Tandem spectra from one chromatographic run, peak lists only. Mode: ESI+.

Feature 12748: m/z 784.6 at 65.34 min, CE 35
675.5 = 1000
770.3 = 870
776.0 = 675

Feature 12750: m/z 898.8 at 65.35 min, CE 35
788.4 = 296
805.5 = 352
810.5 = 1000
811.6 = 414
830.9 = 347
834.7 = 334
862.7 = 398
864.8 = 386
874.3 = 352
878.4 = 273
881.1 = 533
881.9 = 347
882.9 = 365
886.6 = 279

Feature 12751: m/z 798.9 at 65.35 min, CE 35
405.9 = 990
745.5 = 646
771.1 = 702
778.1 = 496
779.2 = 961
781.3 = 854
782.2 = 481
785.0 = 1000
787.8 = 510

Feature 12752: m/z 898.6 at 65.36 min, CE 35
809.8 = 436
810.7 = 1000
835.5 = 600
859.1 = 348
864.5 = 700
874.5 = 833
881.2 = 781

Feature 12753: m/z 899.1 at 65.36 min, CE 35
810.5 = 1000
811.5 = 423
821.4 = 251
835.9 = 352
858.2 = 256
862.3 = 385
864.3 = 545
880.8 = 412
881.5 = 302
883.3 = 261
884.6 = 494

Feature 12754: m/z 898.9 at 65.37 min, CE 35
762.8 = 281
803.3 = 366
810.7 = 1000
811.7 = 302
830.9 = 389
835.1 = 351
837.5 = 313
862.0 = 344
864.1 = 586
864.9 = 413
866.6 = 271
873.9 = 324
878.7 = 315
887.7 = 310

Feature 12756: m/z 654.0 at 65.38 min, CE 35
405.9 = 292
550.3 = 319
634.1 = 1000
636.7 = 578
638.4 = 995
643.6 = 186
644.5 = 185

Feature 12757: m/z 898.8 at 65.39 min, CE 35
805.0 = 260
810.6 = 1000
811.6 = 507
834.9 = 324
859.8 = 384
861.6 = 236
862.4 = 234
864.6 = 303
868.4 = 324
874.4 = 293
881.1 = 309
882.9 = 483

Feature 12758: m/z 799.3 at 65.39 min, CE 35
406.0 = 1000
550.4 = 388
701.6 = 454
771.7 = 704
778.7 = 507
779.5 = 374
781.8 = 981
783.1 = 509
784.0 = 443
785.3 = 646
788.3 = 599

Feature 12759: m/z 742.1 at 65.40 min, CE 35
405.7 = 234
691.0 = 260
708.9 = 345
713.5 = 311
714.6 = 305
719.3 = 232
720.3 = 318
727.2 = 354
729.5 = 444
731.0 = 308
732.0 = 1000
732.7 = 457

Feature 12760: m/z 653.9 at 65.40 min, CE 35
406.1 = 242
451.4 = 232
550.4 = 478
634.1 = 1000
635.0 = 272
636.8 = 732
638.6 = 255
642.3 = 228
643.9 = 309

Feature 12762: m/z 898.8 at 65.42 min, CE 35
713.5 = 369
769.8 = 503
809.5 = 420
810.6 = 762
811.5 = 446
834.8 = 692
843.1 = 349
864.9 = 1000
867.0 = 378
880.8 = 892
882.2 = 502
883.1 = 635
885.0 = 480

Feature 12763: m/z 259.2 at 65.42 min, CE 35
205.1 = 33
223.1 = 411
241.1 = 1000

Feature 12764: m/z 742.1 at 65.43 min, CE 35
405.9 = 233
583.8 = 236
706.2 = 181
708.8 = 190
710.8 = 165
727.1 = 878
728.4 = 444
729.9 = 353
730.7 = 163
732.6 = 1000

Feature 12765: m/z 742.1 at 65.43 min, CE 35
692.7 = 428
719.0 = 365
722.5 = 720
723.4 = 550
727.5 = 400
731.1 = 1000

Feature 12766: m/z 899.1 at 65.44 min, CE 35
810.6 = 1000
811.5 = 419
857.9 = 331
859.4 = 237
864.7 = 283
869.7 = 391
877.0 = 239
881.3 = 520
882.1 = 268
882.8 = 565

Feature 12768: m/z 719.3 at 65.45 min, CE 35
405.9 = 94
406.9 = 69
602.4 = 64
652.6 = 65
683.7 = 73
692.6 = 122
694.3 = 212
704.5 = 72
705.4 = 152
706.2 = 130
707.5 = 812
709.2 = 1000

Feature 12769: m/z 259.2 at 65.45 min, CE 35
128.9 = 24
205.1 = 32
223.1 = 323
241.1 = 1000

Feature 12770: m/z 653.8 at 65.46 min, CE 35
550.4 = 219
551.4 = 207
605.3 = 168
616.0 = 194
632.8 = 196
634.2 = 297
635.9 = 1000
638.0 = 269
638.7 = 635
640.6 = 181
642.6 = 360
643.6 = 273
645.2 = 237

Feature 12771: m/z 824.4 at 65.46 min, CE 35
405.9 = 181
550.5 = 219
735.9 = 181
777.9 = 226
786.0 = 250
791.8 = 178
795.1 = 666
796.2 = 226
799.3 = 187
805.3 = 227
808.2 = 204
809.3 = 279
810.5 = 1000
811.7 = 677

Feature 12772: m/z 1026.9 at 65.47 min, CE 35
810.6 = 456
811.5 = 235
923.7 = 582
927.9 = 298
961.0 = 415
971.4 = 750
985.2 = 472
992.4 = 402
1001.4 = 648
1002.6 = 248
1006.2 = 235
1006.8 = 434
1009.0 = 1000
1011.4 = 463

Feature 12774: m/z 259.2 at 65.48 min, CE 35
205.1 = 24
222.5 = 48
223.1 = 313
241.1 = 1000

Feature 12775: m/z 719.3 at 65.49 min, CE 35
405.8 = 54
526.3 = 51
683.4 = 85
685.5 = 48
696.4 = 69
698.3 = 68
701.8 = 104
704.9 = 276
706.0 = 140
707.4 = 1000
709.3 = 917
710.8 = 73

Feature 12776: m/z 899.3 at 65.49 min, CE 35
810.5 = 1000
811.5 = 494
830.6 = 255
845.9 = 308
860.0 = 192
862.3 = 270
864.4 = 282
865.1 = 336
869.4 = 269
878.8 = 309
880.3 = 203
881.2 = 403
883.3 = 326
887.6 = 334

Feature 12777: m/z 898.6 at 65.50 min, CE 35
805.4 = 243
810.6 = 1000
811.6 = 468
830.7 = 277
835.0 = 328
859.7 = 257
861.9 = 375
864.3 = 528
864.9 = 214
874.3 = 284
878.8 = 220
881.2 = 679
882.9 = 668
884.9 = 199

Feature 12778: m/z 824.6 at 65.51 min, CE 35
406.1 = 207
692.7 = 186
760.3 = 184
770.5 = 188
786.4 = 186
805.3 = 262
808.0 = 334
810.5 = 1000
811.6 = 839
812.4 = 220

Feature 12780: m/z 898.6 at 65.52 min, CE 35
701.2 = 249
810.6 = 1000
811.7 = 514
821.0 = 477
835.2 = 328
861.4 = 252
864.5 = 302
874.5 = 433
881.2 = 916
882.6 = 321
883.4 = 445
884.7 = 471

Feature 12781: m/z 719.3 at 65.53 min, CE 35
406.0 = 177
522.3 = 92
550.5 = 87
685.9 = 82
705.5 = 357
706.8 = 706
707.6 = 1000
708.7 = 352
709.4 = 837

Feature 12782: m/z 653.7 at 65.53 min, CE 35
405.9 = 337
550.3 = 606
634.0 = 434
635.3 = 340
636.4 = 944
638.3 = 908
639.2 = 297
640.7 = 221
643.8 = 1000
644.7 = 531

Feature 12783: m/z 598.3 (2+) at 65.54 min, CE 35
548.8 = 871
581.5 = 150
584.3 = 148
587.5 = 622
609.4 = 259
633.6 = 124
642.3 = 545
660.4 = 153
661.0 = 571
772.4 = 303
831.6 = 127
983.6 = 177
1032.7 = 159
1096.6 = 1000

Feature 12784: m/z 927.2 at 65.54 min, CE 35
810.6 = 644
819.0 = 714
839.6 = 411
880.4 = 1000
881.3 = 400
882.6 = 289
892.6 = 478
896.9 = 320
899.2 = 355
902.9 = 769
908.7 = 879
909.6 = 418
914.1 = 464

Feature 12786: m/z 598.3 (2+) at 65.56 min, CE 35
467.4 = 126
548.8 = 1000
584.5 = 244
587.3 = 481
609.4 = 120
635.3 = 196
642.1 = 736
661.1 = 409
661.8 = 136
772.6 = 336
831.6 = 286
983.5 = 280
1032.6 = 151
1096.7 = 760

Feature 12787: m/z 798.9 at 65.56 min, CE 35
406.1 = 902
713.7 = 465
739.2 = 519
745.4 = 618
760.2 = 407
769.1 = 457
771.3 = 502
774.3 = 389
778.8 = 956
781.0 = 631
783.5 = 524
784.6 = 801
785.5 = 1000
787.8 = 492

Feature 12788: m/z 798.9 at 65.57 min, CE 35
405.8 = 973
667.5 = 483
696.0 = 481
701.4 = 500
734.5 = 523
766.8 = 527
771.1 = 718
773.3 = 623
778.1 = 496
779.3 = 540
781.4 = 1000
784.1 = 827
785.3 = 550

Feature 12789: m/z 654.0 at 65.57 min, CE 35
405.8 = 98
550.9 = 176
594.6 = 130
600.8 = 132
627.7 = 149
634.0 = 171
636.0 = 1000
644.9 = 275

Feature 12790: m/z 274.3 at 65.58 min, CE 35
206.1 = 20
238.3 = 44
256.3 = 1000

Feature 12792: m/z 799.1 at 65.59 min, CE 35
406.1 = 338
713.4 = 452
745.8 = 462
765.2 = 462
769.9 = 473
778.9 = 728
779.5 = 1000
781.4 = 717
785.0 = 352
789.2 = 377

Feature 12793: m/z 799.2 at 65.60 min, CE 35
739.2 = 383
745.3 = 586
746.3 = 490
760.6 = 398
766.8 = 573
769.0 = 925
770.0 = 319
771.2 = 653
774.4 = 356
781.6 = 1000
783.6 = 669
785.2 = 785
787.9 = 405

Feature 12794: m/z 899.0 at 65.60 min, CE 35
770.6 = 212
810.6 = 1000
811.6 = 332
835.3 = 226
858.5 = 226
862.9 = 239
864.5 = 467
869.4 = 235
871.6 = 362
877.5 = 205
881.3 = 776
882.4 = 366
883.1 = 726

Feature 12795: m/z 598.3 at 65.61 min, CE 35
365.1 = 122
406.3 = 81
467.6 = 145
492.3 = 93
516.8 = 145
524.8 = 147
541.9 = 113
548.8 = 1000
549.5 = 98
554.2 = 86
576.0 = 138
581.4 = 146
584.3 = 389
587.3 = 836

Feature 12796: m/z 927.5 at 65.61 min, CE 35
778.4 = 295
810.6 = 744
818.8 = 539
859.9 = 261
869.4 = 238
876.7 = 179
880.4 = 1000
881.6 = 276
882.9 = 260
892.4 = 332
893.2 = 222
903.1 = 967
908.8 = 606
914.0 = 619

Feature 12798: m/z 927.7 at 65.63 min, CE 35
810.7 = 689
818.6 = 585
874.5 = 416
880.3 = 1000
881.5 = 443
883.5 = 528
892.4 = 409
900.5 = 310
903.0 = 366
908.7 = 769
909.5 = 751
913.6 = 654
914.4 = 437

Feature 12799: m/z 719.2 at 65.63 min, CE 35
406.0 = 199
673.6 = 119
676.1 = 81
685.9 = 77
689.5 = 156
691.8 = 98
694.2 = 214
696.2 = 169
697.1 = 86
698.4 = 85
704.4 = 78
707.4 = 1000
708.2 = 94
709.3 = 963

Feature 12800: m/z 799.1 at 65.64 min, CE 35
405.8 = 529
739.3 = 516
769.3 = 469
773.9 = 488
778.3 = 420
779.3 = 1000
782.2 = 557
783.4 = 802
784.4 = 446
785.3 = 483
787.7 = 697

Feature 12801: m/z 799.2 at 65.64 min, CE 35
405.9 = 420
667.4 = 409
713.6 = 481
763.7 = 330
765.3 = 320
767.3 = 430
769.0 = 742
779.2 = 1000
781.9 = 304
783.7 = 310
785.4 = 678
788.4 = 560

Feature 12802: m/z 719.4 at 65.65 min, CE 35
405.8 = 103
659.0 = 64
692.0 = 100
694.2 = 166
696.3 = 101
699.9 = 66
703.6 = 87
704.5 = 108
705.4 = 214
706.6 = 370
707.5 = 928
708.4 = 120
709.3 = 1000
710.1 = 91

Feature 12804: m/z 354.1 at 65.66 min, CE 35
308.2 = 1000

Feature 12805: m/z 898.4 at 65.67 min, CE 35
810.6 = 1000
811.6 = 423
834.9 = 388
860.0 = 293
861.8 = 271
865.2 = 279
869.5 = 334
870.4 = 367
874.7 = 287
881.3 = 484
883.0 = 476
884.8 = 277

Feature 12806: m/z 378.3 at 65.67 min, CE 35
305.3 = 108
317.5 = 35
332.4 = 1000
333.4 = 21
334.4 = 108

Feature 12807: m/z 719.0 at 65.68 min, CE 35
406.0 = 141
550.4 = 57
691.8 = 61
694.4 = 64
701.7 = 62
704.4 = 88
705.4 = 164
706.3 = 109
707.4 = 1000
709.2 = 731
710.0 = 47
710.9 = 48

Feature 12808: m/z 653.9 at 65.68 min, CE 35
405.8 = 558
451.4 = 188
550.5 = 500
551.5 = 248
588.9 = 173
631.9 = 178
633.9 = 1000
635.3 = 660
636.0 = 344
638.8 = 293
644.0 = 592
645.3 = 208

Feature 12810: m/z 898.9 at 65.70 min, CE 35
770.1 = 244
810.5 = 1000
811.6 = 385
816.4 = 388
840.4 = 205
860.1 = 218
861.8 = 211
864.8 = 246
868.6 = 241
871.7 = 323
874.8 = 255
878.8 = 242
881.1 = 230
882.0 = 212

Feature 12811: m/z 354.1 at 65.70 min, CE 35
308.2 = 1000

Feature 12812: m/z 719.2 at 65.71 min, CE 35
405.9 = 89
550.5 = 75
675.9 = 88
694.3 = 129
698.3 = 124
704.1 = 265
705.7 = 274
706.8 = 188
707.4 = 1000
709.2 = 710
710.1 = 81

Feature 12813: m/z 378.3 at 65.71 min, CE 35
305.4 = 86
317.4 = 43
332.4 = 1000
333.5 = 33
334.4 = 86
361.3 = 28

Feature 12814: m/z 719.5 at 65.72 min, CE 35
406.1 = 105
550.5 = 64
659.8 = 60
683.1 = 111
691.8 = 82
696.1 = 72
698.0 = 66
704.6 = 226
705.3 = 167
706.4 = 82
707.5 = 1000
709.1 = 502
710.2 = 93

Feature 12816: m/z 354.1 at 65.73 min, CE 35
308.2 = 1000

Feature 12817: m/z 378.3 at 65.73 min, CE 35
305.5 = 91
317.4 = 51
332.4 = 1000
333.4 = 28
334.4 = 112

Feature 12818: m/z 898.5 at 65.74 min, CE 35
793.5 = 235
809.8 = 242
810.5 = 1000
811.5 = 427
835.5 = 238
859.0 = 303
864.4 = 641
869.3 = 454
874.5 = 313
880.5 = 334
881.5 = 510
882.7 = 520
884.7 = 257
887.1 = 251

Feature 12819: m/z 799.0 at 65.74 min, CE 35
406.1 = 673
738.9 = 482
745.7 = 562
771.4 = 396
783.7 = 587
785.4 = 1000
787.6 = 440

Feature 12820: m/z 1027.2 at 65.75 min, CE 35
810.6 = 515
811.5 = 262
835.3 = 292
923.7 = 302
945.8 = 252
960.6 = 333
971.4 = 290
992.6 = 226
1001.4 = 496
1002.4 = 323
1006.5 = 516
1008.9 = 1000
1012.0 = 216
1013.1 = 235

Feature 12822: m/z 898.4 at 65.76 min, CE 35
770.7 = 244
805.7 = 318
810.7 = 1000
811.7 = 272
835.1 = 400
863.4 = 419
864.7 = 390
869.5 = 250
881.4 = 207
882.4 = 667
883.2 = 555

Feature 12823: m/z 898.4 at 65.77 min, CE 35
732.2 = 203
810.3 = 1000
811.8 = 576
830.5 = 312
862.3 = 326
865.3 = 576
869.1 = 753
870.7 = 346
874.7 = 229
881.2 = 313
881.8 = 520
882.9 = 315

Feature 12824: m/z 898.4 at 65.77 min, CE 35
810.7 = 940
811.5 = 843
818.2 = 510
830.5 = 923
834.9 = 744
835.9 = 525
857.7 = 496
862.2 = 466
864.5 = 1000
869.5 = 887
882.8 = 816

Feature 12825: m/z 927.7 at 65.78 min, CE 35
810.6 = 448
811.8 = 325
818.8 = 398
837.3 = 235
869.9 = 223
880.4 = 1000
881.3 = 235
902.7 = 531
903.5 = 330
906.5 = 256
908.9 = 557
911.5 = 261
913.4 = 236
914.2 = 244

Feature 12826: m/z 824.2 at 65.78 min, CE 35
692.4 = 252
734.9 = 212
795.3 = 234
810.5 = 1000
811.8 = 805

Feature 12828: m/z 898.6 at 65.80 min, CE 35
810.6 = 1000
811.5 = 428
831.1 = 376
835.6 = 254
837.3 = 380
859.5 = 340
863.5 = 281
864.7 = 442
865.9 = 251
874.9 = 486
876.2 = 333
880.8 = 248
883.0 = 314

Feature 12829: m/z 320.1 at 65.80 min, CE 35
274.1 = 1000

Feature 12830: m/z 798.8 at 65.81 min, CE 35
739.4 = 962
745.3 = 680
756.3 = 911
771.1 = 952
783.0 = 680
784.7 = 1000
788.7 = 665

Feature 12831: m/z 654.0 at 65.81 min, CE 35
522.3 = 522
526.4 = 287
550.4 = 921
616.2 = 337
623.4 = 411
625.9 = 314
634.0 = 931
634.9 = 406
635.7 = 505
637.0 = 1000
638.2 = 901
644.0 = 634

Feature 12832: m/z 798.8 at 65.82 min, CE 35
405.9 = 753
759.8 = 709
763.8 = 588
765.2 = 508
767.1 = 857
769.3 = 556
776.6 = 431
778.9 = 678
779.9 = 485
781.7 = 828
783.8 = 949
785.1 = 1000

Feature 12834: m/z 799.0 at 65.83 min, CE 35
615.8 = 488
722.3 = 463
734.5 = 576
739.2 = 485
768.7 = 988
769.5 = 745
771.6 = 737
777.5 = 534
783.3 = 1000
784.9 = 583
788.1 = 471

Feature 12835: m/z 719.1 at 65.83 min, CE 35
406.0 = 153
550.5 = 114
669.3 = 125
675.8 = 109
678.5 = 149
683.7 = 93
692.7 = 90
696.6 = 229
698.6 = 97
704.1 = 122
705.5 = 386
707.2 = 934
708.1 = 71
709.3 = 1000

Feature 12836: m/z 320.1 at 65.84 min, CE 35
274.1 = 1000

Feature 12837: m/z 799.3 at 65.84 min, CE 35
550.4 = 575
701.7 = 518
739.4 = 784
755.7 = 493
760.0 = 537
764.3 = 606
768.7 = 1000
774.7 = 509
781.5 = 567
787.4 = 625

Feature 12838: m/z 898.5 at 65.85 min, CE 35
788.3 = 203
810.3 = 1000
811.5 = 151
830.8 = 247
837.5 = 166
846.1 = 159
859.8 = 144
878.6 = 262
881.3 = 365
883.0 = 205
883.9 = 247

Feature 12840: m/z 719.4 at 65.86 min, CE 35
406.0 = 112
652.3 = 88
694.4 = 149
695.1 = 112
701.1 = 104
705.3 = 123
706.7 = 192
707.4 = 1000
709.4 = 743

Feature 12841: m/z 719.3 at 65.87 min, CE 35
550.4 = 70
669.9 = 61
675.8 = 65
682.2 = 74
694.3 = 159
696.0 = 67
703.8 = 67
705.1 = 101
707.4 = 1000
709.3 = 915
709.9 = 63

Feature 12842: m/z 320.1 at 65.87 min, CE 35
274.2 = 1000

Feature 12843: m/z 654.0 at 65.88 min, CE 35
406.0 = 749
550.4 = 705
551.4 = 284
556.2 = 239
590.0 = 240
615.9 = 274
621.3 = 392
634.0 = 1000
635.7 = 334
636.7 = 618
638.4 = 748
642.1 = 351
643.4 = 645
645.0 = 397

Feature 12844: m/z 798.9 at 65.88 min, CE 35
405.9 = 728
739.2 = 579
767.0 = 627
775.0 = 756
779.2 = 931
781.4 = 1000
782.5 = 486
783.5 = 502
784.7 = 536
785.4 = 835
788.4 = 508

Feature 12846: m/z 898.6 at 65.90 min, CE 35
810.5 = 1000
811.6 = 497
830.8 = 235
835.0 = 361
860.5 = 210
861.9 = 358
862.9 = 219
864.4 = 468
869.6 = 212
874.1 = 573
874.9 = 298
879.0 = 289
881.2 = 190
882.7 = 550

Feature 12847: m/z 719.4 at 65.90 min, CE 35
550.5 = 58
669.7 = 58
673.7 = 82
682.3 = 75
683.6 = 59
685.8 = 63
694.9 = 75
704.4 = 56
705.3 = 300
707.3 = 1000
708.3 = 122
709.4 = 589

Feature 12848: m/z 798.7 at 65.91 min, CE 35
405.9 = 753
745.9 = 909
752.2 = 539
766.1 = 498
769.1 = 589
770.7 = 1000
777.9 = 674
781.9 = 688
784.2 = 902
787.1 = 682

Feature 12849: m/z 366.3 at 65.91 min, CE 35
110.0 = 186
156.1 = 430
320.2 = 511
348.2 = 1000
357.4 = 21

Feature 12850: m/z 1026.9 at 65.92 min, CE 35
810.6 = 536
811.7 = 258
924.9 = 339
960.3 = 461
971.5 = 205
982.4 = 343
986.9 = 376
989.7 = 325
992.3 = 329
1001.3 = 1000
1006.3 = 397
1008.6 = 341
1009.2 = 816
1011.8 = 240

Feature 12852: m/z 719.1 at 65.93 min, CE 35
406.0 = 219
641.0 = 95
668.9 = 75
685.3 = 81
693.1 = 114
696.0 = 116
703.8 = 104
705.3 = 220
706.9 = 556
707.8 = 612
709.3 = 1000
710.5 = 83

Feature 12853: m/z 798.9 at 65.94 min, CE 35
405.7 = 644
706.8 = 602
720.0 = 614
739.3 = 659
768.9 = 1000
774.3 = 755
777.1 = 643
788.5 = 751

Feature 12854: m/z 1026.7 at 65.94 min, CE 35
810.5 = 283
835.2 = 253
909.8 = 195
923.8 = 359
952.4 = 204
960.4 = 324
971.4 = 244
978.8 = 252
992.3 = 224
1001.8 = 227
1003.5 = 199
1006.2 = 752
1007.6 = 331
1008.8 = 1000

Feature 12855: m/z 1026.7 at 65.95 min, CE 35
810.6 = 352
923.3 = 312
945.8 = 397
962.9 = 243
985.3 = 489
989.6 = 254
992.8 = 310
994.2 = 554
1001.0 = 477
1001.8 = 510
1003.8 = 240
1006.0 = 376
1008.3 = 319
1009.1 = 1000

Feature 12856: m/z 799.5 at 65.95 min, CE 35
406.0 = 613
713.5 = 417
739.3 = 637
743.2 = 351
745.4 = 696
766.9 = 400
768.9 = 489
771.2 = 1000
778.7 = 631
779.5 = 551
781.6 = 809
783.7 = 741
785.1 = 610
788.2 = 510

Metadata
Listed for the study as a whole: food metagenome, blank sample
Acquired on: LTQ-FT (Thermo Fisher Scientific)
This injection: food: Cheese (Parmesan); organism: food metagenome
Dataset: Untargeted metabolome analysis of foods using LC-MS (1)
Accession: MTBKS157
